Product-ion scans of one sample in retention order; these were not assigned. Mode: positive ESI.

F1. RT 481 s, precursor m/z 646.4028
m/z I
89.062 0.021
177.097 0.010
219.082 0.009
243.122 0.011
478.269 0.010
611.352 0.012
643.903 0.011
644.014 0.023
646.403 1.000

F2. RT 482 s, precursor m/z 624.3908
m/z I
540.011 0.120
558.023 0.043
622.034 1.000
624.390 0.125

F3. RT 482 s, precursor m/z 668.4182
m/z I
185.994 0.055
668.418 1.000

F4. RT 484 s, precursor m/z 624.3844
m/z I
477.991 0.044
540.007 0.125
622.029 1.000
624.384 0.058

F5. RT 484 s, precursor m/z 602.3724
m/z I
89.060 0.017
133.088 0.021
155.069 0.013
233.196 0.012
602.371 1.000

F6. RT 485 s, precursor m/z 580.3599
m/z I
580.358 1.000

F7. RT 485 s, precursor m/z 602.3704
m/z I
128.953 0.050
602.371 1.000

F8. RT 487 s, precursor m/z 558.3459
m/z I
124.940 0.055
144.036 0.030
185.992 0.059
301.178 0.021
556.345 0.099
558.345 1.000

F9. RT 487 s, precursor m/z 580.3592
m/z I
579.339 0.120
580.309 0.137
580.358 1.000

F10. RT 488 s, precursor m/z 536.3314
m/z I
120.967 0.598
127.039 0.051
128.954 0.066
164.010 0.562
282.275 0.050
497.288 0.045
536.333 1.000

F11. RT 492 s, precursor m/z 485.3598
m/z I
203.069 0.049
233.190 0.032
467.346 0.048
483.383 0.039
485.360 1.000

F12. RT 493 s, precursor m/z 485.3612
m/z I
454.414 0.059
467.350 0.059
483.353 0.051
485.358 1.000

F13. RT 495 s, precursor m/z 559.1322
m/z I
223.063 0.046
225.046 0.040
225.063 0.044
227.043 0.038
283.052 0.041
301.057 0.052
301.213 0.044
356.073 0.034
357.071 0.071
559.131 1.000

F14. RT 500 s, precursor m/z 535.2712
m/z I
120.968 0.184
164.012 0.072
223.066 0.075
267.003 0.072
281.053 0.103
355.072 0.147
435.256 0.088
447.225 0.080
507.278 0.243
535.273 1.000

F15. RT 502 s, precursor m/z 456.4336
m/z I
184.890 0.084
414.410 0.511
415.415 0.114
456.432 1.000

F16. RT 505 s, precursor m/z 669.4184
m/z I
80.950 0.038
667.403 0.037
669.417 1.000

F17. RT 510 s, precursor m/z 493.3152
m/z I
292.190 0.228
293.189 0.045
421.330 0.129
493.312 1.000

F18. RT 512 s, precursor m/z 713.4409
m/z I
133.086 0.098
305.115 0.066
692.553 0.053
711.430 0.137
711.936 0.105
713.445 1.000

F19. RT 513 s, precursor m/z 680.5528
m/z I
165.091 0.060
212.238 0.900
213.242 0.201
233.189 0.087
254.260 1.000
255.264 0.124
277.216 0.100
677.418 0.055
680.558 0.209

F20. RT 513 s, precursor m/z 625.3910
m/z I
540.006 0.124
558.017 0.045
622.029 1.000
623.031 0.267
625.393 0.056

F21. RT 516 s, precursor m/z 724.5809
m/z I
117.092 0.042
144.077 0.052
184.891 0.047
212.239 1.000
213.244 0.131
233.194 0.067
254.260 0.764
255.265 0.159
277.217 0.097
724.583 0.374

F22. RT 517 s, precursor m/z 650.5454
m/z I
184.889 0.057
226.254 1.000
227.257 0.108
233.192 0.106
246.131 0.058
268.277 0.734
269.280 0.133
277.216 0.145
592.392 0.061
650.544 0.157

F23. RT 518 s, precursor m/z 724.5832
m/z I
87.047 0.073
89.060 0.058
212.238 0.615
213.240 0.113
233.193 0.065
254.260 1.000
255.261 0.118
277.217 0.097
724.584 0.323

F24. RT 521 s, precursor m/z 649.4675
m/z I
226.254 0.417
227.260 0.046
233.192 0.039
268.276 0.230
269.282 0.054
277.218 0.074
646.398 0.154
646.901 0.087
647.411 0.034
649.465 1.000

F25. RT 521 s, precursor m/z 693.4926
m/z I
133.086 0.056
226.254 0.820
227.258 0.132
233.188 0.110
234.195 0.044
268.275 0.642
269.277 0.096
277.218 0.084
690.424 0.071
693.492 1.000

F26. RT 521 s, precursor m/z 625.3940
m/z I
477.991 0.049
540.006 0.125
622.030 1.000
623.032 0.277
625.394 0.056

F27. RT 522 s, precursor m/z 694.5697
m/z I
133.085 0.062
165.090 0.042
191.111 0.049
226.254 0.895
227.258 0.141
233.195 0.056
268.276 1.000
269.281 0.179
277.217 0.190
694.573 0.399

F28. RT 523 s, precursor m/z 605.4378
m/z I
184.888 0.017
226.254 0.017
233.192 0.031
469.369 0.022
602.371 0.063
602.876 0.023
603.365 0.026
605.439 1.000

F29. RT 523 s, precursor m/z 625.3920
m/z I
477.991 0.043
540.007 0.125
622.029 1.000
623.032 0.234
625.391 0.077

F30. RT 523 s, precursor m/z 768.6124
m/z I
133.088 0.090
212.239 0.672
213.242 0.123
233.188 0.146
254.261 1.000
255.264 0.206
768.609 0.539

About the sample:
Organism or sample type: Homo sapiens
MS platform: maXis
Preparation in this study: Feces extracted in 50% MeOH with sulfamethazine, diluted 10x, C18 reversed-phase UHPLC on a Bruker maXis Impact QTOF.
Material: feces
Extract: 50% methanol
Clinical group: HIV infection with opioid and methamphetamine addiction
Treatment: no buffer
Method: C18 RP-UHPLC, Bruker maXis Impact
Study: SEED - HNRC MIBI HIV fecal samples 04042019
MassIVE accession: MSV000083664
